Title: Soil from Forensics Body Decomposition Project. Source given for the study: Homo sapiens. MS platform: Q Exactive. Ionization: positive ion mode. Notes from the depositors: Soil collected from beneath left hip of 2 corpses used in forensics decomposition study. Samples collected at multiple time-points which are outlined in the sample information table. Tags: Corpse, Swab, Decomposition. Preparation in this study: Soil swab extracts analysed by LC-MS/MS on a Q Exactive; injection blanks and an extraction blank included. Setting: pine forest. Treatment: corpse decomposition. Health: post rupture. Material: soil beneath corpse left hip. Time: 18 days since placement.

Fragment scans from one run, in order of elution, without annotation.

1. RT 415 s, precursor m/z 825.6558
825.657 100
708.639 1
693.633 1
322.007 1
139.139 1

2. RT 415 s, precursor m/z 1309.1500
667.572 27
666.572 74
665.568 100

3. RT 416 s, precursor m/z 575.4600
575.462 100
325.081 2
320.227 9
319.224 44
319.190 2
270.320 7
254.967 2
130.159 42
109.102 2
95.087 3
89.061 2
81.071 2

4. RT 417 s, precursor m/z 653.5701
653.571 100
601.529 5
270.317 4
186.032 6
185.029 71
171.014 37
169.037 20
167.019 13
155.021 8
153.005 6

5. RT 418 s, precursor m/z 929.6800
929.675 100
585.004 6
480.493 5
267.895 5
209.184 5
185.978 5

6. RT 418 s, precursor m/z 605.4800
605.488 100
321.243 11
301.216 4
293.213 5
270.319 12
266.288 4
177.131 3
158.965 3
152.829 2
152.058 3
130.160 10
117.892 3
90.978 12

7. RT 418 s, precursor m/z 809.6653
809.665 100

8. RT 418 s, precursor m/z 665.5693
665.569 72
644.587 5
643.587 14
391.305 19
172.014 4
171.014 100
155.019 22
153.003 13

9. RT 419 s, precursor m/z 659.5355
659.530 100
644.602 1
643.589 5
491.277 3
420.267 2
419.264 6
391.306 3
377.265 3
339.293 1
336.212 3
322.249 1
321.240 7
320.232 1
319.228 1
214.098 1
200.238 1
171.014 15
155.021 3
153.003 3
130.160 1
95.087 1

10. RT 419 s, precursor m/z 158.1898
158.190 100
135.983 1
128.145 1
116.145 1
114.129 1
102.129 2
102.093 1
90.977 19
88.113 2

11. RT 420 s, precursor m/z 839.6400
839.640 100
555.435 3
553.211 3
523.672 2
365.187 3
306.318 2
204.063 4
193.891 3
132.962 2

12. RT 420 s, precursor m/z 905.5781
905.580 100
869.740 1
736.559 1
591.457 1
569.174 1
541.400 1
429.093 1
359.034 1
355.075 2
343.000 1
321.309 1
299.066 2
291.266 1
239.098 1
167.057 1
91.058 1

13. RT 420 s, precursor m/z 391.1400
391.136 19
364.145 5
363.142 20
347.117 6
346.135 26
345.132 100
345.092 5
331.116 15
200.240 7
167.036 4
149.023 38

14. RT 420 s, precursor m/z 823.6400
823.644 100
622.312 2
545.979 2
301.883 2
200.240 2
199.823 2
78.961 2

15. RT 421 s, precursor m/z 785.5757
785.574 100
433.977 1
247.014 2
230.002 1
229.001 9
201.242 1
200.237 10

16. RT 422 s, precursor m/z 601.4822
601.479 100
329.248 4
320.228 9
319.224 34
319.190 2
247.015 2
229.005 6
90.978 2

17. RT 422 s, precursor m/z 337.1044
337.103 100
321.318 4
298.141 3
296.153 3
293.140 18
292.363 3
291.202 3
291.161 4
184.891 4
151.098 13
130.160 3
123.119 4
111.118 3
109.102 5
97.103 12
95.087 9
93.071 3
89.061 17
85.102 5
83.087 3
81.071 4

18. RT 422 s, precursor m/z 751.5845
751.588 100
408.124 3
379.108 3
200.239 4
127.843 3
81.109 3

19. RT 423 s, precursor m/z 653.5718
653.572 100
270.320 7
200.241 4
186.032 10
185.029 68
172.017 5
171.014 44
169.035 17
167.019 13
155.019 10
153.006 6

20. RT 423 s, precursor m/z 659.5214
659.523 100
644.602 4
643.587 12
391.306 5
377.265 7
339.295 4
336.212 1
322.248 3
321.239 12
320.232 3
319.229 4
200.240 2
172.016 1
171.014 20
155.021 3
153.003 4
130.161 2
95.087 1
89.061 1

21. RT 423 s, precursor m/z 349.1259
349.127 100
305.273 3
304.267 3
265.307 1
199.049 1
192.140 1
179.094 3
173.069 11
151.099 7
133.087 1
130.160 1
124.950 1
101.035 1
89.061 6
85.102 1

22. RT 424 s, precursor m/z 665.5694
665.569 68
643.587 14
391.305 18
172.013 4
171.014 100
155.019 23
153.003 12

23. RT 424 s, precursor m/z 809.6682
809.665 100
301.216 1

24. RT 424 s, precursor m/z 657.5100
657.505 100
377.271 4
376.256 1
375.249 9
339.296 3
321.239 5
320.228 6
319.224 26
200.240 4
95.086 2
89.061 3
85.102 1

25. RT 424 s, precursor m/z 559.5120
559.517 100
411.123 1
309.946 1
306.209 1
201.243 2
200.240 10
130.161 1
105.001 6
97.102 1
85.102 1
83.087 1

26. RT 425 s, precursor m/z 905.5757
905.580 100
869.741 1
534.009 1
355.075 1
299.066 1
239.098 1
91.059 1

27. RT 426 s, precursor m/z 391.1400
391.136 18
364.151 5
363.142 20
347.117 5
346.135 27
345.132 100
345.092 5
331.116 16
200.237 10
149.023 35

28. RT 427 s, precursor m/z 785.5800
785.575 100
780.682 1
772.393 1
749.575 1
482.766 1
247.015 1
229.004 5
228.788 1

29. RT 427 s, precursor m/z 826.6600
826.660 100
464.545 3
433.300 3
276.252 3
200.240 5
196.054 2
83.966 2

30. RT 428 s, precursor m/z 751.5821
751.590 100
658.313 4
578.194 3
314.779 3
200.239 4
178.817 3
130.161 3
95.928 3

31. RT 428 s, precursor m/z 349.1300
349.127 100
305.273 3
281.179 1
200.239 1
199.049 1
179.094 1
173.069 12
151.096 6
133.087 1
89.061 6
85.102 2

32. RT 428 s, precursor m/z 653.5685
653.572 100
270.316 9
186.033 11
185.029 90
171.014 51
169.037 22
167.021 14
155.019 12
153.005 6

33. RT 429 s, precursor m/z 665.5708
665.569 89
644.592 5
643.588 18
407.299 4
391.305 21
172.014 5
171.014 100
155.019 22
153.003 12

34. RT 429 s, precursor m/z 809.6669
809.665 100

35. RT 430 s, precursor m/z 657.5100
657.506 100
564.531 2
474.289 2
377.266 11
376.259 2
375.257 8
320.233 4
319.224 24
254.168 2
200.240 11
177.114 2
171.016 2
133.087 2
118.947 1
90.978 1
89.061 10
85.103 2
81.071 2

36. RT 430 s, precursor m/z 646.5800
201.241 19
200.237 100
98.986 25

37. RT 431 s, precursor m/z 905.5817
905.580 100
849.614 1
554.068 1
379.738 1
359.035 1
329.243 1
299.065 1
285.014 1
239.100 1
154.003 1
110.907 1
109.113 1
91.059 1

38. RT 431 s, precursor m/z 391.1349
391.136 19
364.153 5
363.143 17
347.117 5
346.135 26
345.132 100
345.092 5
331.117 15
200.237 10
149.023 31

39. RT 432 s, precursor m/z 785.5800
785.575 100
684.239 2
674.734 2
399.937 2
247.017 2
229.005 9
213.008 2
200.240 2
148.917 1
133.975 1
75.055 1

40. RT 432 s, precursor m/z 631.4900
631.489 100
499.067 2
492.499 2
375.251 6
329.248 4
320.229 3
319.229 15
279.080 2
226.954 4
200.239 3
158.966 9
147.877 2
92.005 2
90.978 16
